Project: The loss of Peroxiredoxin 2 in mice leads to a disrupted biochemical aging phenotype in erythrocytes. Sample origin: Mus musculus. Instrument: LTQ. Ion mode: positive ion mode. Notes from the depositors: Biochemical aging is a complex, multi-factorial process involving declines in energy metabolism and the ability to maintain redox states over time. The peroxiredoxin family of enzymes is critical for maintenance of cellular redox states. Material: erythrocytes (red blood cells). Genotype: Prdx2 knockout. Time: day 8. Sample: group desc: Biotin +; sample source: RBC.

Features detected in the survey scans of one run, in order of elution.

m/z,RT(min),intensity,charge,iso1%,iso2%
369.2,1.24,1.3e4,-,-,-
383.1,1.25,3.6e4,1,22,8
248.1,1.25,2.1e4,-,-,-
247.1,1.26,2.0e4,-,-,-
212.1,1.26,1.7e4,-,-,-
180.1,1.26,3.5e4,-,-,-
352.2,1.26,1.1e4,-,-,-
209.9,1.27,5.1e4,-,-,-
121.1,1.27,4.3e4,-,-,-
205.1,1.27,3.8e4,-,-,-
344.1,1.27,3.0e4,1,14,-
134.1,1.27,1.4e4,-,-,-
366.1,1.28,1.9e4,1,38,25
160.1,1.28,1.5e4,-,-,-
109.2,1.28,1.5e4,-,-,-
276.1,1.29,1.8e4,-,-,-
191.1,1.29,1.6e4,-,-,-
145.0,1.30,4.1e4,-,-,-
234.9,1.30,2.8e4,-,-,-
470.2,1.30,2.6e4,1,28,12
194.1,1.30,2.5e4,-,-,-
278.3,1.30,2.4e4,-,-,-
206.1,1.30,1.9e4,-,-,-
237.8,1.30,1.8e4,-,-,-
236.0,1.30,1.2e4,-,-,-
232.1,1.31,1.0e4,-,-,-
147.0,1.31,6.9e4,-,-,-
278.9,1.31,3.4e4,-,-,-
241.1,1.32,1.8e4,-,-,-
274.0,1.32,1.8e4,-,-,-
162.1,1.32,1.8e4,-,-,-
100.2,1.33,2.3e4,-,-,-
165.0,1.33,2.2e4,-,-,-
216.2,1.33,1.5e4,-,-,-
198.0,1.33,5.6e4,-,-,-
291.9,1.33,3.8e4,1,17,-
366.0,1.34,4.4e4,1,34,-
424.1,1.34,3.5e4,1,14,-
390.9,1.34,3.2e4,-,-,-
401.1,1.34,2.0e4,-,-,-
334.3,1.34,2.0e4,-,-,-
450.1,1.34,1.4e4,-,-,-
247.1,1.34,1.4e4,-,-,-
419.1,1.34,1.4e4,-,-,-
345.2,1.34,1.2e4,-,-,-
339.4,1.34,1.1e4,-,-,-
276.1,1.34,1.1e4,-,-,-
639.7,1.35,6.5e4,1,28,-
359.5,1.35,4.9e4,-,-,-
354.9,1.35,2.7e4,-,-,-
319.2,1.35,2.5e4,-,-,-
320.1,1.35,2.5e4,-,-,-
245.9,1.35,2.3e4,-,-,-
579.9,1.35,2.3e4,1,36,-
373.8,1.35,1.7e4,-,-,-
326.2,1.35,1.5e4,-,-,-
409.2,1.35,1.5e4,-,-,-
356.0,1.35,1.4e4,-,-,-
335.1,1.35,1.2e4,-,-,-
237.0,1.35,1.1e4,-,-,-
336.4,1.35,3.6e4,1,37,25
798.1,1.35,3.4e4,-,-,-
400.3,1.35,3.3e4,-,-,-
399.4,1.35,3.2e4,-,-,-
397.1,1.35,2.2e4,-,-,-
666.0,1.35,1.5e4,1,69,-
340.2,1.35,1.5e4,-,-,-
311.3,1.35,1.4e4,-,-,-
385.2,1.35,1.4e4,-,-,-
428.9,1.35,1.3e4,-,-,-
412.5,1.35,1.2e4,-,-,-
364.1,1.35,1.0e4,-,-,-
174.1,1.36,4.2e4,-,-,-
314.1,1.36,2.3e4,-,-,-
209.8,1.37,4.8e4,-,-,-
223.9,1.38,2.2e4,-,-,-
262.1,1.38,2.6e4,-,-,-
208.0,1.38,1.7e4,-,-,-
388.2,1.39,4.8e4,1,10,-
199.0,1.39,4.4e4,-,-,-
388.9,1.39,2.5e4,-,-,-
209.1,1.39,1.9e4,-,-,-
109.2,1.39,1.8e4,-,-,-
775.2,1.39,1.1e4,1,21,-
122.3,1.39,1.1e4,-,-,-
180.1,1.40,4.0e4,-,-,-
119.1,1.40,2.9e4,-,-,-
134.1,1.40,1.5e4,-,-,-
328.2,1.40,2.6e4,-,-,-
238.1,1.40,2.0e4,-,-,-
226.1,1.40,1.7e4,-,-,-
230.1,1.40,1.1e4,-,-,-
218.1,1.42,8.9e4,1,20,-
232.0,1.42,1.7e4,-,-,-
118.2,1.43,1.7e4,-,-,-
172.1,1.43,1.6e4,-,-,-
233.2,1.43,1.6e4,-,-,-
366.1,1.43,1.1e4,-,-,-
121.1,1.43,5.9e4,-,-,-
322.1,1.43,4.6e4,1,27,-
329.2,1.43,1.7e4,-,-,-
206.1,1.43,1.4e4,-,-,-
211.0,1.48,1.6e4,-,-,-
190.1,1.48,1.4e4,-,-,-
336.4,1.48,1.4e4,-,-,-
411.0,1.48,1.2e4,-,-,-
122.2,1.48,1.1e4,-,-,-
194.1,1.49,2.4e4,-,-,-
366.2,1.49,2.0e4,-,-,-
241.1,1.50,4.5e4,-,-,-
283.2,1.50,2.7e4,1,32,-
368.4,1.50,1.9e4,-,-,-
536.5,1.50,1.9e4,-,-,-
465.0,1.50,1.3e4,-,-,-
302.8,1.50,1.2e4,-,-,-
297.1,1.50,1.1e4,-,-,-
157.1,1.51,3.3e4,-,-,-
266.0,1.51,3.1e4,-,-,-
412.7,1.51,2.4e4,-,-,-
322.0,1.51,2.2e4,-,-,-
300.9,1.51,1.8e4,-,-,-
362.0,1.51,1.3e4,-,-,-
694.7,1.51,1.3e4,-,-,-
447.9,1.51,1.2e4,-,-,-
315.0,1.51,1.5e4,-,-,-
248.0,1.51,1.5e4,-,-,-
282.8,1.52,1.3e4,-,-,-
250.1,1.52,1.2e4,-,-,-
262.1,1.53,2.3e4,-,-,-
216.2,1.55,1.5e4,-,-,-
233.3,1.58,2.5e4,-,-,-
226.1,1.61,1.7e4,-,-,-
162.1,1.61,2.1e4,-,-,-
323.2,1.64,5.9e4,-,-,-
645.1,1.64,1.6e4,-,-,-
239.1,1.64,1.2e4,-,-,-
336.9,1.64,4.5e4,1,21,-
165.0,1.64,2.8e4,-,-,-
302.2,1.64,1.3e4,-,-,-
187.0,1.65,5.2e4,-,-,-
329.9,1.65,1.7e4,-,-,-
304.0,1.65,1.2e4,-,-,-
246.0,1.66,1.1e4,-,-,-
352.1,1.66,1.6e4,-,-,-
100.1,1.67,8.2e4,-,-,-
144.1,1.67,1.3e4,-,-,-
411.6,1.69,2.1e4,-,-,-
116.1,1.69,1.7e4,-,-,-
134.2,1.70,4.6e4,-,-,-
117.1,1.70,3.5e4,-,-,-
192.0,1.70,1.4e4,-,-,-
461.1,1.71,1.4e4,1,16,-
243.2,1.72,1.6e4,-,-,-
240.1,1.72,2.4e4,-,-,-
394.4,1.73,3.4e4,-,-,-
422.1,1.73,2.1e4,1,25,-
249.0,1.75,1.1e4,-,-,-
118.1,1.77,2.0e4,-,-,-
120.2,1.77,1.2e4,-,-,-
178.1,1.77,2.6e4,-,-,-
224.0,1.79,2.3e4,-,-,-
191.1,1.80,2.3e4,-,-,-
375.6,1.80,1.6e4,-,-,-
105.1,1.82,2.8e4,-,-,-
104.2,1.82,1.7e4,-,-,-
122.2,1.82,1.5e4,-,-,-
185.1,1.83,6.6e4,-,-,-
329.7,1.83,2.1e4,-,-,-
218.1,1.83,1.9e4,-,-,-
121.1,1.83,7.3e4,-,-,-
214.1,1.83,1.6e4,-,-,-
245.0,1.83,1.0e4,-,-,-
329.2,1.84,1.3e4,-,-,-
302.2,1.85,2.9e4,1,26,-
308.1,1.85,2.9e4,1,22,-
341.3,1.85,1.1e4,-,-,-
345.5,1.85,7.5e4,-,-,-
243.3,1.85,5.6e4,-,-,-
280.0,1.85,2.8e4,-,-,-
446.0,1.85,2.5e4,1,37,-
307.3,1.85,2.2e4,-,-,-
360.2,1.85,1.7e4,-,-,-
287.0,1.85,1.7e4,-,-,-
350.0,1.85,1.7e4,-,-,-
258.1,1.85,1.5e4,-,-,-
369.2,1.85,1.5e4,-,-,-
366.1,1.85,1.4e4,-,-,-
321.4,1.85,1.3e4,-,-,-
567.8,1.86,8.3e4,1,41,-
305.0,1.86,1.4e4,-,-,-
380.1,1.86,1.3e4,-,-,-
368.3,1.86,1.3e4,-,-,-
318.4,1.86,1.1e4,-,-,-
451.9,1.86,1.0e4,-,-,-
330.0,1.87,4.0e4,1,23,15
370.4,1.87,1.2e4,-,-,-
432.1,1.87,1.6e4,1,16,-
419.2,1.87,1.1e4,-,-,-
410.1,1.88,1.2e4,-,-,-
121.1,1.89,6.9e4,-,-,-
